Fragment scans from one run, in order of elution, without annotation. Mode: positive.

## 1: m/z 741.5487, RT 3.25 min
741.5539	100
681.5396	15
681.5156	12
659.2784	12
522.3488	3
457.3495	10
397.3001	7
397.2748	2
185.0789	3

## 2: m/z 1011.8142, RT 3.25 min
1011.8157	100
951.7272	3
951.6946	4
951.6100	5
727.5646	2
727.5226	15
667.5182	60
653.4890	6
309.2118	3

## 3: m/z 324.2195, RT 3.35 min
279.1612	100
279.0969	24
205.0947	31
205.0815	13
149.0229	75
88.1092	7

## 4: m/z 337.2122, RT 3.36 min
337.2162	94
295.2028	3
279.0974	2
254.1461	3
236.1382	3
59.0629	100

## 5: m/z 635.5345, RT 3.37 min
635.5379	100
438.2016	4
355.2224	4
89.0604	1
59.0699	3
59.0616	11

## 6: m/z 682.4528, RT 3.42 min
682.4534	100
665.4584	16
665.3516	16
665.3063	4
637.3345	13
622.3279	5
581.2666	1
553.3329	3
531.2753	10
531.2340	4
397.1938	1
237.1633	4
133.0638	5
119.0843	7
59.0638	10

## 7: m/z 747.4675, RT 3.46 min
747.4776	100
745.0703	2
730.4607	16
674.3827	31
618.3172	64
600.2977	8
562.2551	23
548.3134	2
544.2556	3
544.2263	2
506.1934	22
456.1842	1
438.2124	2
438.1969	5
400.1484	4
382.1504	2
276.0975	14
177.0894	2
163.1113	4

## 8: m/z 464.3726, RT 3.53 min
464.3772	100
447.1122	7
447.0973	3
429.3872	6
429.1000	10
341.0117	17
223.0593	5
165.0962	6
165.0891	34
74.0981	51

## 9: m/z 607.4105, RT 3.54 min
607.4149	100
572.4784	1
383.3336	2
301.1364	1
165.0932	4
59.0666	1
59.0615	2

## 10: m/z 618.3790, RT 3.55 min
618.3792	100
601.5396	3
600.4470	3
455.3296	2
339.3387	3
88.1118	11

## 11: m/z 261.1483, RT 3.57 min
243.2114	31
201.0224	98
160.0327	38
159.9953	63
159.0006	100
141.0046	31
140.9524	12
99.9817	50
98.9725	59

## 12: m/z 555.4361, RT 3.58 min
555.4359	100
447.7582	5
413.2748	5
404.3155	7
59.0643	6

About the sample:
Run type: pooled QC
Dataset: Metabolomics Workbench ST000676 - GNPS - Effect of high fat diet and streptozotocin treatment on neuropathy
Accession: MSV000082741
